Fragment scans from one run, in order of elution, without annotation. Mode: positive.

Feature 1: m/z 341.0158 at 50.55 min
91.057:4 324.985:80 341.016:100

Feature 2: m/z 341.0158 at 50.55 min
266.968:5 281.307:11 299.183:8 323.061:16 325.041:100 326.054:34 326.852:3

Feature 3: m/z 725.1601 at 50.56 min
338.308:3 362.291:4 363.352:4 364.386:4 386.323:3 388.304:22 389.199:14 542.472:4 583.531:13 584.547:33 600.552:4 627.567:4 666.488:100 679.507:7 680.486:16 706.559:8 707.555:8

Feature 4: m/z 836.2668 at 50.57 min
184.025:28 184.971:6 262.038:4 650.600:4 651.616:100 754.685:14 818.671:3

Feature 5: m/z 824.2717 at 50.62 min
184.023:88 283.084:40 284.030:28 357.082:24 374.257:25 431.148:28 432.210:32 433.115:62 447.118:23 449.320:29 506.141:48 507.155:93 508.183:52 509.219:64 746.597:40 747.266:75 761.109:75 764.646:46 765.694:25 766.625:58 805.664:30 806.615:100

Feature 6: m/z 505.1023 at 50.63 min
221.109:6 222.124:4 223.118:9 281.034:64 282.020:33 283.025:100 283.820:3 299.141:5 301.150:4 341.148:4 342.083:5 342.979:19 415.073:6 416.095:7 417.046:56 460.410:5 488.968:14 497.045:4

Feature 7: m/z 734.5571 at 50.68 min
184.027:100 185.018:27 186.021:11

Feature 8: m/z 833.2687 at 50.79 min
184.000:100 185.000:5 355.116:15 356.170:26 624.255:6 625.735:10 637.778:12 647.676:15 649.010:8 649.692:16 668.326:18 727.955:7 754.364:5 772.764:26 773.685:77 774.562:8 775.752:6 796.742:5 798.794:8 814.820:6 815.920:11 825.316:5

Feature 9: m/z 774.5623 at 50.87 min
184.049:100 361.315:15 387.299:8 388.287:26 390.284:5 414.328:73 591.651:4 633.532:8 714.623:7 715.588:15 716.570:16 756.610:90 757.598:4

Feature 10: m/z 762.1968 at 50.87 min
184.006:100 184.980:41 185.996:30 186.988:5 266.936:5 268.981:4 281.092:5 341.081:4 355.054:25 356.033:11 357.016:27 371.072:26 372.076:15 373.061:24 429.170:7 430.062:5 431.064:14 445.135:4 447.088:8 505.233:4 621.450:26 719.486:28

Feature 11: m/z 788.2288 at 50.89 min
184.014:7 355.032:7 371.047:9 429.038:4 445.071:4 581.053:3 603.590:16 646.629:3 647.542:100 665.558:6 744.858:7 745.527:95 770.594:3

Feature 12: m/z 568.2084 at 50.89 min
237.078:100 238.078:33 239.075:63 313.094:3

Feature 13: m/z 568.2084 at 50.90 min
237.069:100 238.061:43 239.058:68 239.823:3 311.104:8 312.071:7 313.109:15 387.187:7 447.133:8 461.261:5 523.382:3 550.576:4 551.361:5

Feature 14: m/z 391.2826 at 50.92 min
113.072:31 148.997:93 167.041:23 261.017:23 279.173:100 373.392:9

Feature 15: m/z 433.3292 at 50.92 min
98.984:100 149.022:65 208.952:19 210.949:26 238.999:4 320.917:5 345.012:5 363.022:5

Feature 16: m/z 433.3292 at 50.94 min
85.120:30 99.117:17 127.056:59 141.060:66 148.999:22 167.046:4 209.006:4 210.986:4 275.109:100 287.900:4 289.085:86 293.161:33 307.207:32 320.926:30 321.755:3 322.979:25 345.045:9 370.054:4 415.434:13

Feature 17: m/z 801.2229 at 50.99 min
183.929:95 184.923:11 226.046:15 387.354:16 414.264:33 504.025:15 564.172:14 594.183:29 629.583:23 636.279:24 659.551:100 660.626:40 661.260:15 673.057:10 740.737:10 741.618:63 742.509:88 743.606:25 757.599:22 758.541:11 782.619:96 783.722:94

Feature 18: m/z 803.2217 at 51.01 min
184.060:45 469.154:16 489.110:16 502.471:21 504.186:17 549.403:25 563.075:35 564.185:47 580.333:22 608.205:21 617.649:54 618.698:35 623.986:20 638.204:34 661.679:58 704.610:18 743.296:97 744.600:100 745.674:90 784.701:47 785.792:58 786.723:17

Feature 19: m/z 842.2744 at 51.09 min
184.043:9 306.049:4 502.408:3 655.737:13 656.659:100 657.650:41 701.663:26 781.698:8 782.658:6 783.555:16 823.602:12 824.716:10

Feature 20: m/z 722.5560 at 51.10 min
124.999:3 184.072:100 185.076:25 186.077:11

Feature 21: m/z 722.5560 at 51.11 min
184.017:100 185.010:29 186.019:12 362.229:12 364.273:9 598.550:38 704.654:4

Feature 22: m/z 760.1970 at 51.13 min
183.997:100 184.997:18 266.933:5 341.094:5 355.052:30 371.066:38 429.074:12 445.111:21

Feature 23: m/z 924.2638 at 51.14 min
223.221:4 266.992:6 281.041:7 341.008:15 355.035:43 371.200:11 429.116:60 445.080:7 503.137:14 519.244:10 577.114:3 651.134:4 887.606:9 889.205:100

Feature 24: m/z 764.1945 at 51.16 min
269.091:6 355.070:15 356.165:21 357.086:39 358.113:18 359.090:17 371.101:19 372.064:22 373.093:54 374.086:20 375.106:20 431.129:19 432.153:8 433.106:10 445.101:8 446.201:8 447.131:26 448.213:14 449.181:20 622.707:8 623.560:100 721.618:20

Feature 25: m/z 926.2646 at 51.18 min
281.016:5 297.137:5 341.120:6 342.297:4 355.067:11 356.121:17 357.311:6 357.932:4 371.160:8 373.125:4 429.176:10 430.393:8 431.132:12 445.214:7 446.277:13 447.107:4 505.083:6 579.256:3 674.650:4 890.121:9 891.205:100 896.572:5

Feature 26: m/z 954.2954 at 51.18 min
281.037:72 281.979:19 297.155:21 342.044:12 343.070:33 355.137:100 356.184:20 357.128:19 371.050:34 372.149:20 373.237:26 429.181:68 430.129:36 431.132:89 445.184:36 447.198:13 519.277:11 521.176:11 651.328:16 771.031:11 891.372:79 939.549:11

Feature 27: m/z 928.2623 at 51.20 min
280.971:5 327.027:7 355.183:16 356.132:21 357.163:37 373.064:11 429.185:11 430.134:11 431.164:43 432.144:9 433.142:25 446.164:12 448.321:5 505.213:16 520.485:13 604.529:12 653.057:7 655.252:5 745.316:6 877.185:5 892.197:22 893.265:100

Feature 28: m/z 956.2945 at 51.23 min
267.069:11 283.350:24 343.014:15 344.056:21 355.060:16 356.213:26 357.088:16 358.102:14 359.122:12 372.154:36 429.120:22 431.116:100 432.171:30 433.199:28 446.349:15 505.299:34 507.214:13 521.197:18 630.738:14 892.194:13 893.344:32 894.977:16

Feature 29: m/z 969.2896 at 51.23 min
281.716:23 361.387:15 387.158:27 506.396:35 526.193:13 592.935:41 610.482:32 693.643:7 786.694:15 790.730:61 807.414:44 881.085:32 892.644:30 909.878:35 939.354:43 940.352:19 951.661:100

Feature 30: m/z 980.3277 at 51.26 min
280.986:76 340.993:47 355.083:100 429.197:97 503.214:35 548.920:54 623.145:43 722.459:35 752.594:40 781.018:58 789.288:28 818.673:50 825.551:41 826.887:34 857.435:31 860.746:44 911.742:34 944.680:40 948.800:40 961.832:61 962.547:55 963.570:26

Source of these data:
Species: Mus musculus
MS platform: LTQ Orbitrap Velos Pro
Sample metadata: time: 2 days; material: lung; method: lipidomics LC-MS/MS positive mode, LTQ Orbitrap Velos Pro
Data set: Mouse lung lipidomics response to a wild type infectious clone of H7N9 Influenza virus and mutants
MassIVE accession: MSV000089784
